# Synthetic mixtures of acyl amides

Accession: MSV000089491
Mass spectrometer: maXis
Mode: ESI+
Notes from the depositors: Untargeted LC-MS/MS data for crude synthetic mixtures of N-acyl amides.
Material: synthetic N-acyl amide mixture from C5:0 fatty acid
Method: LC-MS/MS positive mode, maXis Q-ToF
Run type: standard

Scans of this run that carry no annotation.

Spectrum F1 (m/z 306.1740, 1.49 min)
| m/z | rel. int. |
|---|---|
| 85.0656 | 45 |
| 110.0952 | 148 |
| 140.1062 | 614 |
| 141.1099 | 67 |
| 186.1127 | 999 |
| 187.1147 | 78 |

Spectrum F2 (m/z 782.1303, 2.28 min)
| m/z | rel. int. |
|---|---|
| 144.0810 | 999 |
| 145.0855 | 114 |
| 161.1080 | 155 |
| 622.0345 | 163 |
| 623.0391 | 22 |

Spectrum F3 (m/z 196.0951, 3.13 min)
| m/z | rel. int. |
|---|---|
| 107.0489 | 15 |
| 115.0532 | 47 |
| 116.0594 | 43 |
| 117.0595 | 15 |
| 130.0649 | 34 |
| 138.9520 | 15 |
| 142.0650 | 76 |
| 143.0727 | 999 |
| 144.0766 | 143 |
| 156.9666 | 14 |
| 174.9785 | 19 |
| 178.0422 | 242 |
| 179.0436 | 24 |
| 180.0383 | 103 |

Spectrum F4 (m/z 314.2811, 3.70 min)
| m/z | rel. int. |
|---|---|
| 85.0636 | 98 |
| 114.0916 | 55 |
| 123.0774 | 50 |
| 142.1215 | 999 |
| 143.1254 | 138 |
| 149.0599 | 109 |
| 156.1417 | 100 |
| 213.2002 | 52 |
| 297.2538 | 40 |
| 314.2817 | 148 |

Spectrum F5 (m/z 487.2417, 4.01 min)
| m/z | rel. int. |
|---|---|
| 125.0576 | 11 |
| 155.0658 | 12 |
| 222.1101 | 999 |
| 223.1129 | 152 |
| 224.1142 | 11 |
| 225.1066 | 26 |
| 285.1264 | 11 |
| 288.1216 | 506 |
| 289.1238 | 86 |
| 290.1272 | 28 |
| 299.1939 | 19 |

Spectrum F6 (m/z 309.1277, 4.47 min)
| m/z | rel. int. |
|---|---|
| 109.0575 | 49 |
| 147.0665 | 85 |
| 149.0039 | 790 |
| 150.0130 | 73 |
| 151.0009 | 62 |
| 163.0231 | 71 |
| 166.0307 | 165 |
| 175.0640 | 49 |
| 180.0486 | 162 |
| 183.0601 | 57 |
| 208.0423 | 999 |
| 209.0462 | 189 |
| 225.0660 | 115 |

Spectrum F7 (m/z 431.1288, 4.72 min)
| m/z | rel. int. |
|---|---|
| 110.0965 | 74 |
| 123.0842 | 44 |
| 150.0904 | 177 |
| 153.0395 | 49 |
| 175.9804 | 113 |
| 194.0783 | 473 |
| 195.0815 | 71 |
| 226.0509 | 290 |
| 227.0600 | 50 |
| 228.0707 | 208 |
| 258.0216 | 103 |
| 259.0315 | 61 |
| 260.0391 | 824 |
| 262.0366 | 65 |
| 263.0110 | 210 |
| 301.0696 | 103 |
| 302.0486 | 147 |
| 347.0702 | 999 |
| 348.0752 | 196 |
| 349.0700 | 105 |
| 429.2414 | 44 |
| 431.1284 | 820 |

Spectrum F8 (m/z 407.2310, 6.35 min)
| m/z | rel. int. |
|---|---|
| 123.0811 | 73 |
| 205.0818 | 67 |
| 267.1509 | 119 |
| 268.1477 | 59 |
| 407.2348 | 999 |

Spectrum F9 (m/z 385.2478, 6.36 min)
| m/z | rel. int. |
|---|---|
| 102.0917 | 24 |
| 121.0630 | 20 |
| 121.1001 | 21 |
| 123.0804 | 30 |
| 128.1062 | 17 |
| 132.0788 | 21 |
| 141.0926 | 18 |
| 144.0806 | 999 |
| 145.0835 | 131 |
| 161.1061 | 76 |
| 188.1093 | 28 |
| 196.1157 | 23 |
| 214.1208 | 70 |
| 215.1290 | 17 |
| 228.1387 | 52 |
| 245.1660 | 176 |
| 246.1759 | 21 |
| 284.1715 | 25 |

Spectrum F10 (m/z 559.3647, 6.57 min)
| m/z | rel. int. |
|---|---|
| 123.0395 | 20 |
| 130.0648 | 21 |
| 144.0808 | 767 |
| 145.0825 | 46 |
| 161.1085 | 161 |
| 162.1068 | 26 |
| 170.0944 | 78 |
| 172.1119 | 18 |
| 188.1070 | 51 |
| 196.1103 | 72 |
| 211.0914 | 17 |
| 213.1373 | 19 |
| 214.1235 | 349 |
| 215.1243 | 62 |
| 228.1372 | 76 |
| 229.1426 | 18 |
| 231.1509 | 60 |
| 245.1656 | 999 |
| 246.1702 | 206 |
| 297.1967 | 24 |
| 315.2097 | 139 |
| 557.3179 | 22 |

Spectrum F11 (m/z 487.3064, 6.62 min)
| m/z | rel. int. |
|---|---|
| 132.0812 | 32 |
| 156.0800 | 136 |
| 159.0918 | 999 |
| 160.0944 | 98 |
| 168.0797 | 124 |
| 169.0813 | 33 |
| 181.0836 | 29 |
| 185.1064 | 761 |
| 186.1095 | 87 |
| 243.1486 | 223 |
| 244.1542 | 69 |
| 269.1129 | 27 |
| 269.1662 | 291 |
| 270.1193 | 24 |
| 270.1676 | 46 |
| 271.1220 | 54 |
| 272.1288 | 34 |
| 285.1407 | 130 |
| 286.1423 | 37 |
| 286.1857 | 37 |
| 352.2368 | 66 |
| 386.2151 | 23 |

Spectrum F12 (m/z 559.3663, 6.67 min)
| m/z | rel. int. |
|---|---|
| 144.0807 | 938 |
| 145.0822 | 88 |
| 161.1063 | 185 |
| 167.1111 | 38 |
| 170.0955 | 113 |
| 172.1145 | 45 |
| 188.1047 | 60 |
| 191.0990 | 37 |
| 196.1097 | 61 |
| 213.1370 | 44 |
| 214.1216 | 417 |
| 215.1278 | 66 |
| 228.1397 | 49 |
| 231.1018 | 39 |
| 231.1475 | 53 |
| 235.1398 | 37 |
| 245.1646 | 999 |
| 246.1683 | 227 |
| 297.1940 | 37 |
| 315.1989 | 38 |
| 329.1626 | 66 |
| 343.1765 | 43 |

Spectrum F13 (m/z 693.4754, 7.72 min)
| m/z | rel. int. |
|---|---|
| 165.0555 | 28 |
| 233.1174 | 31 |
| 263.1224 | 30 |
| 323.1494 | 27 |
| 693.4753 | 999 |

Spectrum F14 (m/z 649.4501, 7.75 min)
| m/z | rel. int. |
|---|---|
| 123.0417 | 29 |
| 155.0711 | 18 |
| 281.1026 | 12 |
| 327.1443 | 12 |
| 647.3709 | 12 |
| 649.4494 | 999 |

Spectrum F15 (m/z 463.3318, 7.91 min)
| m/z | rel. int. |
|---|---|
| 144.0797 | 576 |
| 161.1062 | 65 |
| 181.0832 | 54 |
| 203.1423 | 62 |
| 219.1741 | 999 |
| 245.1679 | 117 |
| 461.3202 | 67 |

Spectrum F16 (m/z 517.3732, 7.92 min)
| m/z | rel. int. |
|---|---|
| 137.0547 | 46 |
| 138.0635 | 43 |
| 181.0829 | 47 |
| 209.0739 | 41 |
| 517.3704 | 999 |

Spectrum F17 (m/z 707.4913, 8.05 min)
| m/z | rel. int. |
|---|---|
| 209.0777 | 21 |
| 255.1189 | 22 |
| 341.1554 | 19 |
| 369.2141 | 19 |
| 476.2719 | 19 |
| 491.3072 | 18 |
| 705.4916 | 25 |
| 707.4901 | 999 |

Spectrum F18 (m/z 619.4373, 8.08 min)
| m/z | rel. int. |
|---|---|
| 229.9252 | 7 |
| 291.1262 | 7 |
| 291.9349 | 7 |
| 301.1677 | 7 |
| 319.1877 | 7 |
| 331.9555 | 17 |
| 351.9612 | 14 |
| 373.9730 | 7 |
| 393.9769 | 33 |
| 411.9806 | 8 |
| 413.9728 | 13 |
| 415.9757 | 22 |
| 437.2419 | 7 |
| 455.9909 | 27 |
| 457.9848 | 7 |
| 475.9883 | 17 |
| 477.9884 | 52 |
| 539.9496 | 13 |
| 540.0031 | 132 |
| 541.0063 | 11 |
| 558.0157 | 33 |
| 619.4396 | 999 |

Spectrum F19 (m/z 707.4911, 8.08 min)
| m/z | rel. int. |
|---|---|
| 123.0448 | 13 |
| 223.0940 | 19 |
| 705.3926 | 12 |
| 707.4917 | 999 |

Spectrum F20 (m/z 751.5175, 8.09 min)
| m/z | rel. int. |
|---|---|
| 123.0397 | 37 |
| 137.0559 | 53 |
| 179.0697 | 28 |
| 253.1024 | 37 |
| 279.1183 | 37 |
| 285.1314 | 34 |
| 341.1564 | 31 |
| 365.1957 | 34 |
| 751.5198 | 999 |

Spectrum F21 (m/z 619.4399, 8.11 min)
| m/z | rel. int. |
|---|---|
| 137.0574 | 6 |
| 247.9323 | 6 |
| 269.9344 | 6 |
| 291.9372 | 9 |
| 293.1380 | 6 |
| 329.9573 | 8 |
| 331.9552 | 10 |
| 351.9616 | 12 |
| 353.9502 | 6 |
| 354.9414 | 6 |
| 393.9708 | 21 |
| 395.9717 | 7 |
| 413.9779 | 17 |
| 415.9706 | 8 |
| 455.9933 | 20 |
| 456.9950 | 6 |
| 475.9945 | 25 |
| 477.9891 | 37 |
| 540.0059 | 129 |
| 541.0089 | 8 |
| 558.0190 | 30 |
| 619.4385 | 999 |

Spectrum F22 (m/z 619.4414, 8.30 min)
| m/z | rel. int. |
|---|---|
| 123.0435 | 68 |
| 223.1000 | 45 |
| 248.9173 | 43 |
| 289.9451 | 50 |
| 295.1526 | 57 |
| 329.9554 | 46 |
| 331.9521 | 57 |
| 351.9644 | 42 |
| 353.9590 | 60 |
| 393.9678 | 123 |
| 395.9678 | 71 |
| 413.9791 | 137 |
| 415.9721 | 101 |
| 455.9911 | 117 |
| 475.9936 | 234 |
| 477.9846 | 246 |
| 478.9730 | 41 |
| 540.0068 | 979 |
| 541.0135 | 42 |
| 558.0198 | 145 |
| 617.4493 | 57 |
| 619.4402 | 999 |

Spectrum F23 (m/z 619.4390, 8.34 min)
| m/z | rel. int. |
|---|---|
| 123.0426 | 57 |
| 195.0983 | 49 |
| 197.0795 | 49 |
| 209.0773 | 41 |
| 265.1419 | 45 |
| 268.9836 | 44 |
| 269.9379 | 59 |
| 289.9460 | 41 |
| 331.9570 | 44 |
| 393.9673 | 79 |
| 411.9749 | 70 |
| 413.9771 | 91 |
| 415.9731 | 100 |
| 455.9874 | 139 |
| 457.9764 | 52 |
| 475.9895 | 145 |
| 477.9867 | 259 |
| 478.9818 | 46 |
| 540.0063 | 611 |
| 541.0073 | 62 |
| 558.0129 | 182 |
| 619.4383 | 999 |

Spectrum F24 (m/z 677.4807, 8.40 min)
| m/z | rel. int. |
|---|---|
| 121.0639 | 14 |
| 123.0461 | 16 |
| 153.0536 | 13 |
| 179.0719 | 12 |
| 197.0783 | 18 |
| 677.4810 | 999 |

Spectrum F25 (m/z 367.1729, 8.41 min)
| m/z | rel. int. |
|---|---|
| 123.0408 | 83 |
| 156.0816 | 171 |
| 168.0763 | 71 |
| 170.0937 | 61 |
| 235.0923 | 49 |
| 237.1119 | 114 |
| 268.2062 | 999 |
| 269.2085 | 185 |
| 365.2095 | 45 |

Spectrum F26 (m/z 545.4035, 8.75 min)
| m/z | rel. int. |
|---|---|
| 123.0417 | 53 |
| 123.0783 | 28 |
| 193.0792 | 28 |
| 205.0810 | 29 |
| 209.0799 | 45 |
| 221.1147 | 41 |
| 240.1248 | 28 |
| 253.1346 | 27 |
| 543.3930 | 28 |
| 545.4016 | 999 |

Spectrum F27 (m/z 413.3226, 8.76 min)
| m/z | rel. int. |
|---|---|
| 109.1019 | 52 |
| 123.0427 | 85 |
| 139.0696 | 48 |
| 207.1021 | 51 |
| 209.0799 | 112 |
| 223.0967 | 93 |
| 413.3250 | 999 |

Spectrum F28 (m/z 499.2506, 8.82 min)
| m/z | rel. int. |
|---|---|
| 109.1001 | 452 |
| 121.0603 | 330 |
| 123.0403 | 999 |
| 181.0829 | 928 |
| 237.1106 | 633 |
| 239.0910 | 303 |
| 251.0905 | 319 |
| 253.1018 | 299 |
| 267.1589 | 311 |
| 271.1159 | 374 |
| 309.1410 | 326 |
| 497.2351 | 322 |

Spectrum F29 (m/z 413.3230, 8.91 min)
| m/z | rel. int. |
|---|---|
| 113.0599 | 56 |
| 123.0416 | 55 |
| 137.0990 | 57 |
| 209.0767 | 103 |
| 239.0854 | 48 |
| 283.1181 | 48 |
| 413.3244 | 999 |

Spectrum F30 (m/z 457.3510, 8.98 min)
| m/z | rel. int. |
|---|---|
| 97.0652 | 32 |
| 123.0413 | 54 |
| 137.0573 | 49 |
| 139.0762 | 43 |
| 181.0843 | 45 |
| 183.0647 | 43 |
| 197.0766 | 58 |
| 209.0798 | 61 |
| 253.1030 | 30 |
| 253.1422 | 31 |
| 267.1199 | 33 |
| 277.1351 | 31 |
| 297.1352 | 41 |
| 457.3491 | 999 |

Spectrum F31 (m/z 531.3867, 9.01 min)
| m/z | rel. int. |
|---|---|
| 123.0426 | 74 |
| 137.0561 | 37 |
| 163.1099 | 35 |
| 181.0819 | 26 |
| 283.2621 | 34 |
| 284.2709 | 24 |
| 399.1862 | 31 |
| 529.3683 | 165 |
| 529.4341 | 25 |
| 531.3867 | 999 |

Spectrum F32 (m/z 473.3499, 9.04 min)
| m/z | rel. int. |
|---|---|
| 123.0413 | 102 |
| 123.0818 | 49 |
| 137.0577 | 55 |
| 151.1096 | 49 |
| 153.0903 | 47 |
| 169.0867 | 47 |
| 177.0894 | 55 |
| 181.0875 | 63 |
| 193.0862 | 44 |
| 207.1018 | 47 |
| 209.0813 | 74 |
| 211.0910 | 45 |
| 309.1399 | 51 |
| 473.3450 | 999 |

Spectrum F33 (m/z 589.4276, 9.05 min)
| m/z | rel. int. |
|---|---|
| 123.0418 | 46 |
| 197.0801 | 64 |
| 211.0973 | 73 |
| 235.1360 | 47 |
| 237.1137 | 50 |
| 255.1178 | 60 |
| 329.1593 | 52 |
| 587.2630 | 53 |
| 587.3875 | 92 |
| 587.4290 | 89 |
| 589.4323 | 999 |

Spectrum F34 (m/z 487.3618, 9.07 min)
| m/z | rel. int. |
|---|---|
| 123.0406 | 47 |
| 137.0571 | 29 |
| 193.0839 | 27 |
| 197.0814 | 32 |
| 283.1160 | 34 |
| 485.3610 | 65 |
| 487.3619 | 999 |

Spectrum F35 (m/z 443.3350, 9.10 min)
| m/z | rel. int. |
|---|---|
| 111.0757 | 25 |
| 121.0622 | 29 |
| 123.0400 | 49 |
| 123.1162 | 27 |
| 137.0580 | 68 |
| 195.0979 | 27 |
| 237.1131 | 31 |
| 311.1451 | 26 |
| 441.3174 | 124 |
| 443.3346 | 999 |

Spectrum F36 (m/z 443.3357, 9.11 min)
| m/z | rel. int. |
|---|---|
| 123.0405 | 114 |
| 179.0696 | 46 |
| 179.1048 | 34 |
| 181.0825 | 30 |
| 193.0831 | 33 |
| 195.0966 | 46 |
| 197.0790 | 59 |
| 221.1128 | 62 |
| 223.0923 | 31 |
| 237.1111 | 86 |
| 255.1249 | 46 |
| 441.3196 | 74 |
| 443.3345 | 999 |

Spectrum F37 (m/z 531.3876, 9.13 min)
| m/z | rel. int. |
|---|---|
| 123.0416 | 54 |
| 137.0577 | 34 |
| 151.0756 | 25 |
| 197.0780 | 32 |
| 211.0936 | 55 |
| 223.0970 | 25 |
| 225.0752 | 24 |
| 233.1158 | 25 |
| 267.1211 | 25 |
| 271.1179 | 34 |
| 283.2602 | 33 |
| 529.2644 | 27 |
| 529.3808 | 46 |
| 531.3864 | 999 |

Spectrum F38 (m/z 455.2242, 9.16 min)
| m/z | rel. int. |
|---|---|
| 121.0628 | 525 |
| 123.0418 | 963 |
| 123.1191 | 307 |
| 166.0562 | 314 |
| 179.0688 | 346 |
| 181.0833 | 446 |
| 207.0995 | 482 |
| 209.0780 | 999 |
| 236.1337 | 302 |
| 265.1082 | 498 |
| 293.1357 | 366 |
| 323.1492 | 414 |
| 453.2487 | 518 |
| 455.2268 | 617 |

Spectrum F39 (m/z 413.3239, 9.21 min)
| m/z | rel. int. |
|---|---|
| 123.0410 | 57 |
| 223.0917 | 70 |
| 310.2559 | 100 |
| 413.3243 | 999 |

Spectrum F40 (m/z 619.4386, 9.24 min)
| m/z | rel. int. |
|---|---|
| 97.0625 | 44 |
| 123.0412 | 61 |
| 153.0500 | 41 |
| 193.0848 | 49 |
| 197.0762 | 57 |
| 255.1220 | 60 |
| 295.1474 | 48 |
| 329.9604 | 84 |
| 331.9482 | 43 |
| 393.9684 | 74 |
| 413.9765 | 47 |
| 415.9719 | 77 |
| 455.9901 | 60 |
| 475.9902 | 82 |
| 477.9871 | 247 |
| 540.0101 | 510 |
| 541.0084 | 55 |
| 558.0175 | 188 |
| 559.4285 | 52 |
| 617.4097 | 91 |
| 617.4643 | 125 |
| 619.4390 | 999 |

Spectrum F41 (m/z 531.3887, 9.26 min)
| m/z | rel. int. |
|---|---|
| 123.0431 | 110 |
| 137.0555 | 19 |
| 165.0913 | 27 |
| 181.0841 | 22 |
| 195.0645 | 24 |
| 197.0818 | 45 |
| 209.0831 | 28 |
| 225.0766 | 23 |
| 249.1093 | 19 |
| 361.2352 | 19 |
| 529.2207 | 21 |
| 529.4128 | 94 |
| 531.3881 | 999 |

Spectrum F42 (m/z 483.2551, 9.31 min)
| m/z | rel. int. |
|---|---|
| 111.0772 | 336 |
| 123.0409 | 621 |
| 123.0845 | 370 |
| 125.0558 | 332 |
| 148.0874 | 339 |
| 153.0520 | 374 |
| 165.0908 | 389 |
| 179.0643 | 370 |
| 180.0706 | 351 |
| 181.0834 | 877 |
| 223.0956 | 496 |
| 237.1088 | 507 |
| 239.0877 | 378 |
| 249.1158 | 381 |
| 253.1043 | 477 |
| 293.1350 | 336 |
| 295.1510 | 659 |
| 309.1651 | 351 |
| 351.1797 | 511 |
| 353.1903 | 522 |
| 367.1349 | 381 |
| 481.2627 | 999 |

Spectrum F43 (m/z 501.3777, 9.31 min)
| m/z | rel. int. |
|---|---|
| 123.0403 | 117 |
| 137.0569 | 57 |
| 237.1117 | 48 |
| 253.1042 | 30 |
| 255.1155 | 43 |
| 267.1289 | 40 |
| 445.3700 | 42 |
| 499.2523 | 33 |
| 499.3595 | 57 |
| 501.3775 | 999 |

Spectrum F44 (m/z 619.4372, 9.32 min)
| m/z | rel. int. |
|---|---|
| 123.0415 | 62 |
| 137.0566 | 68 |
| 181.0851 | 47 |
| 195.1009 | 46 |
| 197.0798 | 43 |
| 289.9471 | 72 |
| 331.9510 | 43 |
| 333.9488 | 54 |
| 351.1761 | 43 |
| 393.9697 | 75 |
| 413.9777 | 45 |
| 415.9676 | 53 |
| 455.9942 | 63 |
| 457.9761 | 40 |
| 475.9898 | 132 |
| 477.9918 | 231 |
| 540.0037 | 558 |
| 541.0117 | 49 |
| 558.0154 | 152 |
| 617.3492 | 42 |
| 617.4351 | 97 |
| 619.4395 | 999 |

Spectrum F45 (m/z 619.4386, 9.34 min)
| m/z | rel. int. |
|---|---|
| 123.0448 | 38 |
| 181.0826 | 74 |
| 191.0692 | 40 |
| 197.0787 | 70 |
| 209.0723 | 46 |
| 237.1142 | 45 |
| 319.1889 | 39 |
| 331.9566 | 93 |
| 361.2697 | 47 |
| 393.9640 | 40 |
| 413.9690 | 105 |
| 415.9697 | 99 |
| 455.9864 | 87 |
| 457.9785 | 44 |
| 475.9904 | 118 |
| 477.9911 | 231 |
| 540.0045 | 530 |
| 557.9490 | 44 |
| 558.0153 | 141 |
| 617.3288 | 46 |
| 617.4593 | 72 |
| 619.4386 | 999 |

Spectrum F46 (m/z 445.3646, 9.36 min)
| m/z | rel. int. |
|---|---|
| 181.0821 | 50 |
| 197.0804 | 40 |
| 221.1150 | 24 |
| 237.1086 | 51 |
| 251.1253 | 37 |
| 319.1484 | 25 |
| 389.2289 | 24 |
| 443.3344 | 999 |
| 445.3653 | 626 |

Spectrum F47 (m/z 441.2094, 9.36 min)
| m/z | rel. int. |
|---|---|
| 123.0404 | 999 |
| 133.1008 | 159 |
| 137.0573 | 380 |
| 138.0672 | 168 |
| 179.0655 | 323 |
| 181.0837 | 356 |
| 193.0881 | 263 |
| 195.1012 | 257 |
| 197.0778 | 196 |
| 209.0756 | 420 |
| 219.1443 | 188 |
| 221.1169 | 159 |
| 237.1105 | 281 |
| 251.1260 | 354 |
| 253.1044 | 211 |
| 255.1201 | 271 |
| 267.1188 | 230 |
| 311.1473 | 252 |
| 439.2206 | 405 |
| 441.2087 | 176 |

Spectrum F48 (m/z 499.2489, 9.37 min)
| m/z | rel. int. |
|---|---|
| 123.0412 | 999 |
| 137.0578 | 391 |
| 165.0460 | 236 |
| 179.0703 | 560 |
| 181.0820 | 585 |
| 193.0825 | 219 |
| 195.1024 | 397 |
| 197.0772 | 239 |
| 209.0796 | 264 |
| 221.1174 | 375 |
| 223.0968 | 488 |
| 235.1338 | 241 |
| 237.1114 | 316 |
| 253.1093 | 219 |
| 267.1216 | 241 |
| 293.1332 | 302 |
| 497.2441 | 480 |
| 499.2492 | 294 |

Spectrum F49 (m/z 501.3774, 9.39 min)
| m/z | rel. int. |
|---|---|
| 121.0630 | 26 |
| 123.0431 | 38 |
| 124.0466 | 37 |
| 137.0568 | 48 |
| 165.0513 | 42 |
| 193.0824 | 54 |
| 198.0814 | 26 |
| 209.0804 | 29 |
| 235.1319 | 46 |
| 237.1074 | 39 |
| 255.1191 | 28 |
| 283.1149 | 25 |
| 295.1503 | 33 |
| 445.3521 | 25 |
| 499.2581 | 51 |
| 499.3675 | 31 |
| 501.3759 | 999 |

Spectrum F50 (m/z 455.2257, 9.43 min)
| m/z | rel. int. |
|---|---|
| 121.0621 | 404 |
| 123.0399 | 938 |
| 181.0839 | 461 |
| 195.0963 | 457 |
| 197.0769 | 412 |
| 198.0839 | 363 |
| 205.0861 | 400 |
| 209.0787 | 844 |
| 211.0945 | 367 |
| 223.0937 | 583 |
| 224.1386 | 318 |
| 225.1071 | 444 |
| 235.1322 | 379 |
| 237.1049 | 339 |
| 251.1278 | 351 |
| 267.1232 | 999 |
| 279.1192 | 473 |
| 281.1367 | 355 |
| 365.1979 | 412 |
| 381.1937 | 347 |
| 453.2084 | 387 |
| 455.2194 | 359 |

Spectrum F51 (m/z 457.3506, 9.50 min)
| m/z | rel. int. |
|---|---|
| 97.0666 | 34 |
| 121.0629 | 26 |
| 123.0422 | 78 |
| 137.0557 | 49 |
| 137.0952 | 53 |
| 138.0635 | 29 |
| 164.0799 | 27 |
| 179.1064 | 42 |
| 181.0824 | 36 |
| 191.0716 | 26 |
| 193.0879 | 56 |
| 197.0789 | 61 |
| 209.0836 | 44 |
| 210.0805 | 27 |
| 223.0964 | 36 |
| 237.1085 | 72 |
| 251.1260 | 31 |
| 261.1331 | 30 |
| 267.1197 | 56 |
| 455.2332 | 46 |
| 455.3454 | 34 |
| 457.3498 | 999 |

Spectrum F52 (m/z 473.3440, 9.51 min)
| m/z | rel. int. |
|---|---|
| 121.0254 | 33 |
| 123.0411 | 52 |
| 179.0647 | 35 |
| 197.0769 | 45 |
| 221.1148 | 52 |
| 223.0926 | 53 |
| 291.1653 | 33 |
| 295.1483 | 31 |
| 471.2697 | 31 |
| 471.3363 | 90 |
| 473.3444 | 999 |

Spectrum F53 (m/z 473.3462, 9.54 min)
| m/z | rel. int. |
|---|---|
| 123.0412 | 106 |
| 207.1020 | 42 |
| 209.0764 | 30 |
| 225.0730 | 30 |
| 267.1206 | 29 |
| 283.1134 | 31 |
| 471.3058 | 42 |
| 473.3445 | 999 |

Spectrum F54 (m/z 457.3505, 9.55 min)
| m/z | rel. int. |
|---|---|
| 97.0652 | 38 |
| 121.0613 | 45 |
| 123.0412 | 82 |
| 137.0551 | 33 |
| 179.0675 | 23 |
| 181.0826 | 42 |
| 183.0622 | 27 |
| 193.0824 | 24 |
| 195.0973 | 32 |
| 209.0812 | 85 |
| 223.0965 | 25 |
| 239.1276 | 33 |
| 251.1214 | 29 |
| 267.1175 | 44 |
| 325.1622 | 44 |
| 455.2178 | 48 |
| 455.3302 | 70 |
| 455.3742 | 25 |
| 457.3513 | 999 |

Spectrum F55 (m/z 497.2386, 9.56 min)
| m/z | rel. int. |
|---|---|
| 123.0397 | 999 |
| 123.1198 | 349 |
| 137.0581 | 349 |
| 167.0706 | 322 |
| 179.0658 | 504 |
| 181.0837 | 996 |
| 183.0629 | 319 |
| 193.0804 | 485 |
| 195.0982 | 584 |
| 197.0801 | 425 |
| 209.0783 | 475 |
| 235.1335 | 418 |
| 237.1089 | 431 |
| 249.1079 | 551 |
| 251.0868 | 481 |
| 251.1239 | 813 |
| 253.1069 | 408 |
| 293.1393 | 329 |
| 295.1491 | 567 |
| 309.1309 | 315 |
| 339.1320 | 345 |
| 495.2292 | 601 |

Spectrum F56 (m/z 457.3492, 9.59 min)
| m/z | rel. int. |
|---|---|
| 109.0646 | 25 |
| 121.0612 | 28 |
| 123.0418 | 55 |
| 123.0787 | 28 |
| 137.0574 | 42 |
| 163.0731 | 25 |
| 177.0901 | 33 |
| 181.0838 | 63 |
| 183.0633 | 32 |
| 193.0849 | 29 |
| 197.0806 | 28 |
| 209.0790 | 77 |
| 237.1103 | 38 |
| 250.1299 | 25 |
| 255.1263 | 42 |
| 267.1217 | 49 |
| 269.1289 | 27 |
| 295.1529 | 30 |
| 413.2521 | 27 |
| 455.3378 | 36 |
| 457.3506 | 999 |

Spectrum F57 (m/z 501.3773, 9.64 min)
| m/z | rel. int. |
|---|---|
| 111.0809 | 23 |
| 123.0435 | 55 |
| 137.0558 | 20 |
| 165.0531 | 33 |
| 179.1058 | 35 |
| 181.0822 | 22 |
| 183.0638 | 20 |
| 193.0828 | 20 |
| 195.1026 | 26 |
| 197.0831 | 21 |
| 209.0795 | 29 |
| 223.0925 | 19 |
| 253.1049 | 28 |
| 255.1279 | 23 |
| 311.1476 | 18 |
| 501.3772 | 999 |

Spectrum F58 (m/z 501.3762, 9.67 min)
| m/z | rel. int. |
|---|---|
| 115.0775 | 22 |
| 121.0605 | 28 |
| 121.1019 | 27 |
| 123.0404 | 68 |
| 137.0552 | 28 |
| 153.0503 | 28 |
| 179.0687 | 33 |
| 179.1044 | 26 |
| 181.0850 | 60 |
| 193.0852 | 22 |
| 223.0890 | 29 |
| 237.1116 | 52 |
| 239.0914 | 27 |
| 251.1294 | 25 |
| 253.1410 | 41 |
| 255.1211 | 34 |
| 295.1525 | 38 |
| 311.1856 | 27 |
| 445.3714 | 38 |
| 499.3631 | 35 |
| 499.3908 | 35 |
| 501.3743 | 999 |

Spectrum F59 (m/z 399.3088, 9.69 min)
| m/z | rel. int. |
|---|---|
| 123.0403 | 30 |
| 123.0804 | 29 |
| 123.1191 | 29 |
| 137.0569 | 43 |
| 181.0826 | 37 |
| 193.0817 | 38 |
| 197.0789 | 51 |
| 209.0792 | 60 |
| 211.0872 | 30 |
| 227.0852 | 30 |
| 255.1226 | 36 |
| 267.1208 | 28 |
| 397.2304 | 33 |
| 399.3075 | 999 |

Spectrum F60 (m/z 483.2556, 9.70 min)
| m/z | rel. int. |
|---|---|
| 123.0403 | 940 |
| 125.0226 | 491 |
| 125.0593 | 348 |
| 137.0576 | 616 |
| 137.0948 | 324 |
| 139.0710 | 369 |
| 177.0892 | 407 |
| 181.0837 | 999 |
| 195.0993 | 526 |
| 209.0796 | 895 |
| 221.1168 | 359 |
| 223.0921 | 557 |
| 237.1104 | 731 |
| 251.1208 | 418 |
| 253.1431 | 320 |
| 265.1084 | 313 |
| 293.1351 | 672 |
| 295.1564 | 512 |
| 353.1901 | 327 |
| 481.2395 | 640 |
| 481.2758 | 536 |
| 483.2520 | 766 |
